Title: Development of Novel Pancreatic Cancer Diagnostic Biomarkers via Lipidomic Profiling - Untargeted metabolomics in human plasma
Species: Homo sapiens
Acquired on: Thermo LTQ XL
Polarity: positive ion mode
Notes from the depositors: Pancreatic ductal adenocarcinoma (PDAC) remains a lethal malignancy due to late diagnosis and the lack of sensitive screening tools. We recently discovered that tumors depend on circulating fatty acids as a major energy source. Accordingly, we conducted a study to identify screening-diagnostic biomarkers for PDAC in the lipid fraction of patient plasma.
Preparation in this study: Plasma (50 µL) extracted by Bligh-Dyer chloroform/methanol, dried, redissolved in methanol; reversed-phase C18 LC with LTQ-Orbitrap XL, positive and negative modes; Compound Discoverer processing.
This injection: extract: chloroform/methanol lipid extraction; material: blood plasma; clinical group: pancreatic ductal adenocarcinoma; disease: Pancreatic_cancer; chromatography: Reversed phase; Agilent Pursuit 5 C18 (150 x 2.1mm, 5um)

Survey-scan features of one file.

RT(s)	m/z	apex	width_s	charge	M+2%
528	104.114	2.2e5	38	-	-
528	83.046	2.2e5	3	-	-
529	276.215	2.1e5	11	-	-
530	369.349	8.8e5	40	1	-
530	466.496	3.2e5	7	-	-
538	788.668	1.4e5	7	-	-
541	813.682	5.0e5	14	1	-
541	787.665	2.9e5	12	-	-
547	115.014	2.0e5	17	-	-
549	83.046	2.9e5	31	-	-
549	185.092	5.1e5	26	-	-
549	157.080	3.4e5	6	-	-
553	171.098	1.7e5	5	-	-
555	272.293	2.8e5	34	-	-
558	171.098	1.6e5	4	-	-
562	463.445	1.5e6	11	1	-
570	185.092	2.1e5	3	-	-
570	149.116	1.7e5	8	-	-
571	369.350	3.0e5	31	-	-
571	199.168	1.7e5	12	-	-
572	276.215	2.1e5	21	-	-
573	104.114	2.1e5	15	-	-
574	391.282	2.6e5	50	-	-
579	100.998	1.8e5	5	-	-
579	115.014	2.4e5	19	-	-
583	801.681	1.9e5	6	-	-
591	195.035	3.5e5	263	-	-
601	537.577	3.4e5	9	-	-
602	536.574	9.0e5	12	-	-
609	270.314	3.2e6	24	-	-
612	494.527	4.7e5	8	-	-
613	271.317	5.9e5	23	-	-
618	286.309	1.1e7	43	1	-
618	115.014	2.6e5	14	-	-
629	815.698	3.1e5	8	-	-
647	494.563	7.1e5	34	1	-
661	226.950	2.6e5	30	-	-
665	298.345	2.1e5	9	-	-
666	158.963	2.3e5	10	-	-
680	259.280	2.1e5	7	-	-
